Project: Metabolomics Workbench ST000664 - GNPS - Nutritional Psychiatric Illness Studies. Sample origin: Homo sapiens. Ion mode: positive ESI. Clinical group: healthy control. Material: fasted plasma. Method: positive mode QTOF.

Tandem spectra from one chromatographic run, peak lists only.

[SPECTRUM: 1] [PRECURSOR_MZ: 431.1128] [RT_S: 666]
#m/z|I(rel) [%]
116.9685|16
134.9797|4
195.0359|77
237.0827|100
431.1114|11

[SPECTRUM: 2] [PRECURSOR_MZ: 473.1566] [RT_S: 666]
#m/z|I(rel) [%]
116.9688|14
134.9804|3
195.0352|75
237.0825|100
279.0927|11
473.1558|17

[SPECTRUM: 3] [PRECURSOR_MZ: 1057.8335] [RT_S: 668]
#m/z|I(rel) [%]
116.9706|3
195.0361|64
196.0388|2
391.2860|1
758.7234|6
786.7772|6
911.7946|2
912.8049|3
997.7766|2
1040.9894|15
1041.0170|3
1057.8300|100

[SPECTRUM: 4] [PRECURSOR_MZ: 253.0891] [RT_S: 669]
#m/z|I(rel) [%]
59.0632|41
88.9370|2
114.9531|2
116.9687|65
134.9801|6
152.9903|2
195.0362|100
253.0891|13

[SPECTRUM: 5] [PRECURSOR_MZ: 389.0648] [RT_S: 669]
#m/z|I(rel) [%]
116.9682|24
134.9785|4
152.9891|2
195.0356|100
371.0523|24
389.0639|7

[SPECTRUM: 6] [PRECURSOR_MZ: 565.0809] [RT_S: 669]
#m/z|I(rel) [%]
116.9678|3
195.0355|23
268.9445|4
310.9968|5
329.0044|16
353.0410|3
371.0531|100
565.0822|10

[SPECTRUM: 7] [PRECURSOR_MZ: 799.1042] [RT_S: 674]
#m/z|I(rel) [%]
217.0177|67
411.0467|100
587.0631|4
605.0763|43
781.0802|2
799.1017|23

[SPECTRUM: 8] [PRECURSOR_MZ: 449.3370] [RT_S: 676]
#m/z|I(rel) [%]
59.0635|100
116.9639|5
135.0033|6
195.0358|28
213.0723|2
239.0014|8
255.1245|3
303.9141|3
368.3345|22
389.2116|3

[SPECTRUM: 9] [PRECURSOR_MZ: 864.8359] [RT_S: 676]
#m/z|I(rel) [%]
563.5391|21
565.5512|62
577.5144|18
579.5271|4
591.5668|100
593.5884|5
619.5980|6
806.5618|3
806.5845|3
847.8036|16
864.8275|71

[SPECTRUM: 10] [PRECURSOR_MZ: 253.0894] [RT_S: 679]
#m/z|I(rel) [%]
59.0631|44
88.9375|2
114.9520|2
116.9686|68
134.9789|6
152.9891|3
195.0362|100
253.0885|13

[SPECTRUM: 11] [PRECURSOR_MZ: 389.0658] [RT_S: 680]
#m/z|I(rel) [%]
116.9686|28
134.9789|4
195.0359|100
371.0532|19
389.0652|7

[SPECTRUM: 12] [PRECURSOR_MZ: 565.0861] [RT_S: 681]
#m/z|I(rel) [%]
116.9679|2
195.0378|22
268.9473|4
310.9973|5
329.0066|12
353.0415|4
371.0533|100
565.0881|8

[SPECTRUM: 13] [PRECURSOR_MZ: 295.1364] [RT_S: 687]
#m/z|I(rel) [%]
116.9683|51
134.9787|6
152.9898|3
195.0363|91
237.0837|100
295.1360|4

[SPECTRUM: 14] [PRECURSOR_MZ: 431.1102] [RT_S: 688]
#m/z|I(rel) [%]
116.9681|14
134.9786|2
195.0362|73
237.0831|100
431.1131|10

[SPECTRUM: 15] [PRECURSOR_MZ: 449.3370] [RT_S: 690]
#m/z|I(rel) [%]
59.0631|88
116.9668|6
195.0368|14
196.0359|3
238.9950|5
254.9966|3
255.1105|4
268.9970|3
345.0019|3
361.0397|3
388.9849|3
389.0041|3
389.0634|4
449.3396|100

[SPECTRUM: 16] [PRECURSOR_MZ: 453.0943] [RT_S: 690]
#m/z|I(rel) [%]
217.0173|31
259.0652|100
453.0918|29

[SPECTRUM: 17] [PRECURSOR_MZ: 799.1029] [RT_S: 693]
#m/z|I(rel) [%]
217.0180|54
393.0363|4
411.0463|100
587.0681|5
605.0731|38
799.1048|21

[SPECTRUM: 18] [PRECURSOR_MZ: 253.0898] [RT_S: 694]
#m/z|I(rel) [%]
59.0633|42
88.9380|3
114.9531|2
116.9685|69
134.9789|6
152.9896|3
195.0369|100
253.0900|12

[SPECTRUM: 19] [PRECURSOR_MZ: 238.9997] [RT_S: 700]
#m/z|I(rel) [%]
59.0519|3
80.9503|2
88.9369|2
105.0340|13
116.9690|23
117.9718|7
152.8892|3
163.0758|19
180.9786|7
195.0321|2
196.0401|10
197.0417|23
223.1246|2
239.0006|100

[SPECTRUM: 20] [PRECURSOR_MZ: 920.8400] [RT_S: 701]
#m/z|I(rel) [%]
367.3339|7
369.3517|32
535.4744|7
575.5098|3
621.5610|4
623.5747|83
647.5792|12
647.6309|7
649.6146|5
835.5790|3
835.6735|8
838.6882|6
903.8074|6
920.8400|100

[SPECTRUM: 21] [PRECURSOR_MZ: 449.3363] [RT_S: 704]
#m/z|I(rel) [%]
59.0631|85
116.9670|3
195.0368|15
196.0401|3
197.0484|3
217.0146|6
239.0010|7
254.9886|3
255.0575|3
255.0933|4
285.0723|4
388.9908|8
389.0789|4
449.3389|100

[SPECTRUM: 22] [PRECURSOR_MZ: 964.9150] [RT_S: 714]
#m/z|I(rel) [%]
551.5044|6
565.5154|1
579.5359|8
607.5655|14
635.6020|1
663.6250|33
677.6414|2
691.6578|22
719.6878|2
879.7363|1
882.7599|1
904.8204|1
964.9213|100

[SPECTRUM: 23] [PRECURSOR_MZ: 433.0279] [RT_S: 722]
#m/z|I(rel) [%]
116.9695|3
186.9951|4
195.0369|9
196.0412|3
197.0414|3
217.0180|11
237.0839|4
238.0870|4
239.0000|100
239.0889|10
268.9978|6
314.9843|5
347.9584|3
433.0268|40

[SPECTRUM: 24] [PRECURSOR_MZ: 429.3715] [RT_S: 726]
#m/z|I(rel) [%]
59.0626|4
116.9675|3
163.1123|4
165.0910|21
191.1069|3
195.0372|14
205.1229|3
235.0699|4
310.9986|3
329.0076|3
371.0539|29
371.1610|3
383.3328|8
429.3715|100

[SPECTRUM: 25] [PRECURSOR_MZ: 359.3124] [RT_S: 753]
#m/z|I(rel) [%]
59.0639|8
128.9550|4
177.0857|4
195.0372|5
217.0181|55
227.0597|6
238.9993|75
267.2654|11
280.9236|4
298.9462|9
299.0144|31
299.0855|7
341.3048|44
342.0972|100

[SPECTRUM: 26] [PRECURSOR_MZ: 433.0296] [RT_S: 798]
#m/z|I(rel) [%]
186.9951|6
195.0351|9
196.0391|4
217.0196|12
237.0833|5
238.0877|3
239.0004|100
239.0888|7
268.9974|9
314.9840|6
345.0547|5
347.9567|4
372.9478|3
433.0277|37

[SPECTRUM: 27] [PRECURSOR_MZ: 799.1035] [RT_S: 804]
#m/z|I(rel) [%]
217.0183|57
393.0356|3
411.0469|100
587.0630|4
605.0740|32
799.1022|18

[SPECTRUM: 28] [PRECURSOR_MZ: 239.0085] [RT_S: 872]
#m/z|I(rel) [%]
59.0509|12
77.0394|10
80.9485|10
88.9367|9
105.0331|41
116.9682|100
117.9717|28
152.8889|10
160.9839|8
163.0760|78
180.9781|24
195.0353|7
196.0409|34
197.0423|79

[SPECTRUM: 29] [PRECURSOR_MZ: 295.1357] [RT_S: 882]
#m/z|I(rel) [%]
116.9685|50
134.9789|6
152.9892|2
195.0360|92
237.0833|100
295.1362|4

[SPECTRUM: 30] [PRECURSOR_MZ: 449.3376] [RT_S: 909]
#m/z|I(rel) [%]
59.0629|89
116.9701|3
195.0360|11
197.0397|3
239.0002|4
254.9791|3
255.0895|4
272.9769|3
361.0365|2
388.9239|2
388.9669|4
389.0798|2
449.3394|100

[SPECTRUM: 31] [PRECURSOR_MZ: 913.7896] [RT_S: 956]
#m/z|I(rel) [%]
59.0627|4
743.4421|1
828.5613|6
828.5798|1
913.7999|100

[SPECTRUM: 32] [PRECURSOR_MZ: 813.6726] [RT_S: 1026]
#m/z|I(rel) [%]
184.0737|20
185.0762|1
217.0182|1
619.5220|1
628.5555|2
813.6810|100

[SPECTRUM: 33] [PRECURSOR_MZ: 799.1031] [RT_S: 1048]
#m/z|I(rel) [%]
217.0178|64
393.0350|2
411.0461|100
587.0583|5
605.0701|31
799.1052|20

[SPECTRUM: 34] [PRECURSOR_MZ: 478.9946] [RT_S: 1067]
#m/z|I(rel) [%]
238.9996|7
256.9695|3
314.9860|90
332.9924|8
336.8990|3
338.9653|3
354.9780|3
358.9548|5
396.9890|97
418.9008|4
418.9439|3
418.9803|7
420.9680|5
478.9929|100

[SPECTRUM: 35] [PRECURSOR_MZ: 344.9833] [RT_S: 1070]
#m/z|I(rel) [%]
59.0630|2
104.9930|27
180.9790|4
181.0157|10
199.0257|5
220.9693|3
225.0052|2
262.9811|100
263.0165|6
328.0817|14
344.9839|86

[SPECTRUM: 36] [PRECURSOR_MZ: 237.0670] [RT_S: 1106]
#m/z|I(rel) [%]
88.9374|5
98.9763|51
114.9542|4
116.9683|100
134.9791|7
152.9899|4
158.9969|27
159.0323|14
177.0083|4
177.0429|2
195.0358|89
219.0178|3
219.0542|6

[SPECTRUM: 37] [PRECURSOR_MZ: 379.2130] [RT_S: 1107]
#m/z|I(rel) [%]
154.9333|8
172.9428|8
196.9432|9
214.9535|100
216.9486|10
232.9658|14
256.9650|34
257.0002|9
258.9588|44
260.9582|8
275.0099|11
276.9611|13
298.9511|6
336.9453|7

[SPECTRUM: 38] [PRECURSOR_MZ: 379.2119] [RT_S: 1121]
#m/z|I(rel) [%]
149.0236|9
154.9323|7
172.9440|10
196.9429|9
214.9540|100
216.9503|6
232.9649|12
256.9651|27
257.0001|9
258.9636|36
275.0119|9
276.9748|7
318.9448|5
318.9987|7
